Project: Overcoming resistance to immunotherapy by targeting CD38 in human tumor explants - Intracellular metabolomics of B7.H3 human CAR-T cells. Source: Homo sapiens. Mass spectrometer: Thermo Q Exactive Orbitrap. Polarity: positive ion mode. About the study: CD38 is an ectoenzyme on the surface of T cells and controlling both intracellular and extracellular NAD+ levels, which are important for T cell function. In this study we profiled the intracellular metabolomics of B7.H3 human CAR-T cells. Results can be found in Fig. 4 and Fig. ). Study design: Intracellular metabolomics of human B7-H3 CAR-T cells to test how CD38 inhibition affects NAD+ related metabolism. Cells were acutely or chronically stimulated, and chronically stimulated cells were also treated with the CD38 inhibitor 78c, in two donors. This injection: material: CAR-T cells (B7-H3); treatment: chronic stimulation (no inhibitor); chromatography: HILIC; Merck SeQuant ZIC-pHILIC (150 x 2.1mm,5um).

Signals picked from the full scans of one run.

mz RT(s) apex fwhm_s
85.076 12 2.2e6 5
85.076 17 3.0e6 8
98.071 29 2.9e6 5
171.113 37 3.6e6 6
172.133 43 2.7e6 36
112.087 46 8.7e6 5
98.071 46 8.0e6 5
73.076 46 8.0e6 5
101.071 46 5.0e6 5
97.076 46 4.0e6 5
140.082 46 3.7e6 5
137.082 46 3.1e6 5
110.071 46 2.6e6 5
151.098 46 2.4e6 5
154.098 46 2.2e6 5
171.113 61 3.8e6 26
171.113 74 3.8e6 14
130.159 76 4.1e6 5
130.159 82 4.3e6 163
171.113 82 4.2e6 10
112.087 82 3.5e6 6
140.082 82 2.2e6 6
808.585 98 3.3e6 15
782.569 99 2.6e6 14
760.585 100 8.5e6 15
786.601 100 6.6e6 15
628.183 100 4.7e6 13
810.600 100 4.1e6 15
758.569 100 2.5e6 15
794.605 100 2.4e6 15
732.554 100 2.2e6 15
399.251 102 2.8e7 14
432.238 105 4.0e7 15
393.286 105 1.5e7 15
376.259 105 6.6e6 15
703.575 105 4.0e6 15
536.213 105 2.9e6 16
352.160 105 2.4e6 10
458.235 105 2.3e6 16
415.212 106 7.3e7 16
119.085 106 6.6e6 8
437.194 106 3.4e6 15
281.138 106 3.3e6 16
327.253 106 3.1e6 13
387.193 106 2.4e6 15
149.060 109 6.2e7 16
315.123 109 1.6e7 15
332.149 109 1.4e7 15
118.065 109 3.5e6 20
73.076 110 9.7e6 5
98.071 110 8.4e6 5
112.087 110 7.4e6 5
101.071 110 6.7e6 5
337.105 110 4.6e6 16
97.076 110 3.9e6 5
140.082 110 3.8e6 5
137.082 110 2.4e6 5
110.071 110 2.3e6 5
154.098 110 2.2e6 5
218.139 111 8.4e6 13
106.014 112 4.1e6 12
163.075 112 4.0e6 17
162.076 112 2.8e6 12
228.196 116 3.5e6 21
124.087 117 6.5e6 6
180.066 117 2.3e6 8
225.196 118 2.9e6 13
251.185 118 2.6e6 9
211.097 119 3.1e6 9
233.079 119 2.5e6 9
210.149 119 2.4e6 10
160.043 120 1.5e7 6
176.071 120 8.1e6 8
335.106 121 2.1e7 8
357.088 121 7.7e6 8
274.274 123 9.8e6 17
245.103 123 8.2e6 10
220.108 123 3.4e6 10
343.296 124 9.9e6 13
432.281 124 3.1e6 7
252.098 124 2.5e6 12
388.254 125 4.3e6 9
309.127 125 3.0e6 8
228.160 126 8.1e7 9
226.180 126 7.1e6 7
193.061 126 5.5e6 8
244.191 126 4.5e6 7
170.118 126 3.5e6 10
193.144 127 2.3e6 7
151.050 128 1.3e7 7
344.228 128 5.9e6 7
232.108 128 2.8e6 10
249.135 130 5.7e7 7
326.135 130 4.2e6 9
230.092 130 3.3e6 8
248.103 130 2.9e6 12
190.098 130 2.5e6 8
251.175 130 2.3e6 8
183.077 131 7.4e6 8
190.119 131 6.8e6 6
212.101 131 5.3e6 6
300.202 131 4.2e6 6
302.196 131 3.6e6 6
405.141 131 2.8e6 9
283.175 131 2.4e6 6
192.160 132 2.9e7 7
112.087 132 1.9e7 5
73.076 132 1.0e7 5
239.149 132 8.3e6 5
247.119 132 7.9e6 14
137.082 132 7.8e6 3
98.071 132 7.4e6 5
140.082 132 7.2e6 5
325.103 132 6.2e6 10
197.129 132 5.7e6 8
151.098 132 5.4e6 3
101.071 132 4.5e6 5
250.119 132 4.2e6 19
179.093 132 3.9e6 5
154.098 132 3.8e6 5
175.098 132 3.8e6 6
193.109 132 3.5e6 5
170.093 132 3.4e6 8
123.067 132 3.4e6 7
169.108 132 3.2e6 8
97.076 132 3.2e6 5
181.109 132 3.1e6 8
155.093 132 3.1e6 8
163.098 132 3.0e6 5
136.087 132 3.0e6 5
208.119 132 3.0e6 8
194.104 132 2.9e6 8
145.097 132 2.9e6 6
122.071 132 2.8e6 5
202.109 132 2.6e6 8
217.120 132 2.6e6 8
220.119 132 2.6e6 8
144.113 132 2.4e6 6
152.082 132 2.4e6 16
126.066 132 2.4e6 6
102.066 132 2.3e6 6
110.071 132 2.3e6 6
206.104 132 2.3e6 6
207.124 132 2.3e6 8
149.082 132 2.3e6 5
156.077 132 2.2e6 6
167.093 132 2.2e6 5
256.175 132 2.2e6 5
168.113 132 2.1e6 7
139.098 132 2.0e6 8
124.063 133 4.4e6 17
310.103 133 2.5e6 22
178.098 136 6.3e6 13
137.071 139 2.9e6 16
195.123 140 1.1e7 15
208.108 141 3.3e6 21
169.061 141 2.7e6 13
206.093 142 2.2e6 19
167.082 146 9.9e7 25
239.066 146 5.2e7 21
114.092 146 7.3e6 13
195.077 146 5.0e6 22
169.097 150 7.1e6 14
181.026 152 7.6e6 10
104.071 152 4.9e6 29
172.133 152 4.8e6 28
264.108 152 2.8e6 19
112.087 154 4.5e6 7
98.071 154 3.4e6 5
140.082 154 2.5e6 7
137.082 154 2.1e6 7
125.071 157 9.1e6 19
197.092 157 2.3e6 27
170.045 162 1.9e7 15
151.097 162 7.7e6 14
110.024 162 3.0e6 15
228.048 162 2.6e6 16
185.092 163 1.4e7 25
188.056 163 8.3e6 20
171.077 163 4.7e6 14
124.063 164 1.9e7 15
188.093 169 2.1e7 15
206.066 169 3.1e6 13
111.055 170 1.1e7 11
167.101 171 2.2e7 46
102.055 171 7.3e6 4
213.087 171 5.7e6 15
154.098 171 3.0e6 13
85.076 173 4.4e6 5
123.055 173 2.9e6 5
195.077 174 4.4e6 16
149.071 175 3.0e7 47
190.098 175 1.7e7 27
157.061 175 3.6e6 16
167.095 175 2.9e6 46
202.180 175 2.1e6 27
166.098 176 2.6e8 46
102.055 176 2.4e7 9
128.052 176 4.0e6 9
158.118 177 5.1e6 15
